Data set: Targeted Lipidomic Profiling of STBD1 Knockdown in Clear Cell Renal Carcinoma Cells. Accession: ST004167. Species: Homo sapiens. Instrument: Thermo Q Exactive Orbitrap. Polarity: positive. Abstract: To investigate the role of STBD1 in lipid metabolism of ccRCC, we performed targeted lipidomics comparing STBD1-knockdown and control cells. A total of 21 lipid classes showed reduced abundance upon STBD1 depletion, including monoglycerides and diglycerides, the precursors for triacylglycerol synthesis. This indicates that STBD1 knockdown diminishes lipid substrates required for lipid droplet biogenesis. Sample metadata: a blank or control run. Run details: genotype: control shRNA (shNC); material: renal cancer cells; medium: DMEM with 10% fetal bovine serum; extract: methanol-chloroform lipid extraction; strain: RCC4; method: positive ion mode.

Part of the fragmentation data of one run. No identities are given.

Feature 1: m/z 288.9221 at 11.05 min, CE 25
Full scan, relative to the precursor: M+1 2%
88.6497, 3.08 | 90.9773, 100.00 | 97.4814, 13.31 | 204.6879, 3.22 | 220.9347, 41.87

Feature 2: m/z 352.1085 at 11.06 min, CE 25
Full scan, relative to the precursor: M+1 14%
97.4825, 5.33 | 102.1282, 100.00 | 114.2672, 3.51 | 183.9776, 3.20

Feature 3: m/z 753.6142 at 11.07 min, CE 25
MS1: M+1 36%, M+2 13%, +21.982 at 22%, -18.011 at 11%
86.0972, 4.71 | 184.0735, 100.00

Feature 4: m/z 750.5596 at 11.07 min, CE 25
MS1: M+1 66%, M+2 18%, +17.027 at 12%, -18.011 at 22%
88.1127, 100.00 | 184.0742, 4.48 | 731.0475, 3.06

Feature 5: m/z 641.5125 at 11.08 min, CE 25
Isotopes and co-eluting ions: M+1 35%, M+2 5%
97.0602, 5.94 | 105.9300, 6.19 | 306.2668, 6.62 | 320.9954, 7.09 | 641.5098, 100.00

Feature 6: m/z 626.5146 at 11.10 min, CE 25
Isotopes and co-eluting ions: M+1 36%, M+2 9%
192.7674, 47.36 | 262.2527, 100.00 | 346.2638, 65.23 | 626.5085, 54.83

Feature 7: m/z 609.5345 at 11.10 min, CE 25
229.9141, 1.40 | 286.9042, 1.05 | 321.2403, 1.66 | 345.3280, 1.99 | 355.0674, 1.31 | 367.3110, 1.49 |
448.4151, 1.15 | 529.2279, 1.24 | 609.5340, 100.00

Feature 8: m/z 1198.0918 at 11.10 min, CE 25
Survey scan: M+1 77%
610.5403, 100.00

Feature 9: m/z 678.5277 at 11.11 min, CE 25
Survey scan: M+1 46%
88.5292, 5.01 | 88.5360, 6.19 | 90.9774, 12.65 | 92.3035, 5.06 | 97.4798, 12.52 | 97.4852, 6.80 |
134.3298, 5.35 | 160.7079, 5.88 | 171.4745, 5.70 | 414.6088, 7.32 | 610.5406, 100.00

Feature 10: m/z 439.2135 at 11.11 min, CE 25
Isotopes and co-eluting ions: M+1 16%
81.6779, 7.07 | 88.1130, 39.16 | 88.5721, 8.22 | 97.4836, 33.59 | 102.1283, 100.00 | 115.9464, 7.74 |
134.4153, 6.91 | 142.3779, 7.00

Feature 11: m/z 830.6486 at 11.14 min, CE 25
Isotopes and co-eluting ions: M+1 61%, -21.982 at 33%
103.8576, 2.02 | 125.0357, 2.26 | 150.1495, 2.32 | 181.0774, 2.06 | 184.0743, 8.76 | 185.0777, 3.12 |
223.9902, 2.14 | 251.0850, 2.28 | 253.8879, 2.79 | 406.2850, 2.14 | 762.5408, 3.84 | 830.6495, 100.00

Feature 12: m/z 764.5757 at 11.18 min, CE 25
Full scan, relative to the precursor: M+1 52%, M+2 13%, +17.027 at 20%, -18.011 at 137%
102.1282, 100.00 | 184.0735, 12.21 | 262.2531, 3.23

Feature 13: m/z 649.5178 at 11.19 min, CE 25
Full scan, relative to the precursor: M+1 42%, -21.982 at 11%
207.8717, 2.85 | 333.0357, 2.51 | 388.3242, 2.70 | 649.5169, 100.00

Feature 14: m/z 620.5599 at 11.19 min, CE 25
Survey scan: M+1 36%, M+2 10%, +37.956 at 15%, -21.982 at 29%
189.1088, 1.76 | 206.9837, 1.86 | 357.2071, 2.08 | 480.1073, 2.06 | 491.0873, 2.13 | 620.5593, 100.00

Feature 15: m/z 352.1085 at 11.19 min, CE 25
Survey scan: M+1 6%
79.4078, 3.77 | 97.4831, 15.47 | 102.1283, 100.00 | 131.9553, 3.41 | 200.3315, 3.23 | 211.3732, 3.32 |
333.5558, 3.37

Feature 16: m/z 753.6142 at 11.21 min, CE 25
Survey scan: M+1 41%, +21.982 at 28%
86.0971, 4.12 | 184.0735, 100.00

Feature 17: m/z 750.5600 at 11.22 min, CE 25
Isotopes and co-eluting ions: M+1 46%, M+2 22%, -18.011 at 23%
88.1128, 100.00 | 184.0732, 13.78 | 265.0654, 3.42 | 283.7333, 3.52 | 507.3126, 3.72 | 510.5808, 3.52

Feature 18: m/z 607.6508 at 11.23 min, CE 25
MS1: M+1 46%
86.0607, 17.25 | 522.5976, 24.95 | 607.6504, 100.00

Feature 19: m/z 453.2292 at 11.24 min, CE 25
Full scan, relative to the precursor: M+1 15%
80.1500, 3.08 | 97.4803, 5.83 | 102.1282, 100.00 | 253.6689, 3.20 | 419.2815, 3.47

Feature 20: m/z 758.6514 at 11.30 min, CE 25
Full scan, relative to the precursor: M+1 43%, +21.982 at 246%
80.9614, 4.99 | 91.0452, 5.15 | 94.9608, 5.36 | 158.0291, 5.40 | 184.0734, 58.69 | 196.2288, 5.05 |
222.0250, 4.91 | 266.2836, 11.27 | 281.0450, 5.83 | 284.2946, 26.42 | 299.0627, 9.61 | 302.3074, 7.61 |
312.3258, 15.94 | 359.0275, 8.42 | 560.5717, 9.19 | 578.5881, 100.00 | 596.5991, 25.63 | 631.2956, 5.69

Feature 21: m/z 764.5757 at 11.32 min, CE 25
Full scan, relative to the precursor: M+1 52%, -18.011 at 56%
102.1283, 100.00 | 184.0735, 7.79

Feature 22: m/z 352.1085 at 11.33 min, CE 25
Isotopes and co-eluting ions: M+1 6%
102.1282, 100.00 | 207.0772, 4.69 | 302.0424, 5.49

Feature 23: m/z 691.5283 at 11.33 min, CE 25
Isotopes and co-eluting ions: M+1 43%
93.1067, 2.44 | 351.2296, 7.17 | 691.5258, 100.00

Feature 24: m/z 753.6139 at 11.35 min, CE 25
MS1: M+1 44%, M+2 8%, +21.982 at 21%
86.0970, 3.03 | 184.0735, 100.00

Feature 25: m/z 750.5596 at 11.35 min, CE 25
86.0970, 4.64 | 88.1127, 30.35 | 184.0734, 100.00 | 185.0770, 23.30 | 186.0778, 10.46

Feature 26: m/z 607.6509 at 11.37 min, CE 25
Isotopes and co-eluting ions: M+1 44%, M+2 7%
86.0607, 20.12 | 122.0728, 1.72 | 206.1268, 1.84 | 367.3820, 2.04 | 439.2039, 8.90 | 495.2660, 26.88 |
522.5969, 23.19 | 551.3287, 7.18 | 582.1777, 1.65 | 607.6502, 100.00

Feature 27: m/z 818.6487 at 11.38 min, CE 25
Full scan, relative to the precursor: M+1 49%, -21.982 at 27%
77.9235, 0.74 | 90.9550, 1.19 | 90.9613, 5.74 | 97.1018, 0.93 | 117.1164, 0.95 | 126.9685, 0.95 |
184.0735, 6.34 | 295.0303, 1.18 | 423.8167, 0.95 | 633.5847, 2.64 | 790.2637, 1.00 | 818.6480, 100.00

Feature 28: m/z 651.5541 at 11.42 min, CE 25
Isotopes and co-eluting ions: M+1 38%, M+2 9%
80.8675, 0.65 | 90.0270, 0.62 | 189.8087, 0.57 | 317.2979, 0.54 | 360.8646, 0.58 | 498.1601, 0.67 |
651.5538, 100.00

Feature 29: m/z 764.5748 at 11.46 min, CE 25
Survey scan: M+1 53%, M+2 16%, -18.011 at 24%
102.1283, 100.00 | 184.0737, 5.45 | 301.0601, 5.05

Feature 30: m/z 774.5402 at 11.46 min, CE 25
86.0971, 3.85 | 184.0734, 100.00 | 774.5320, 6.67
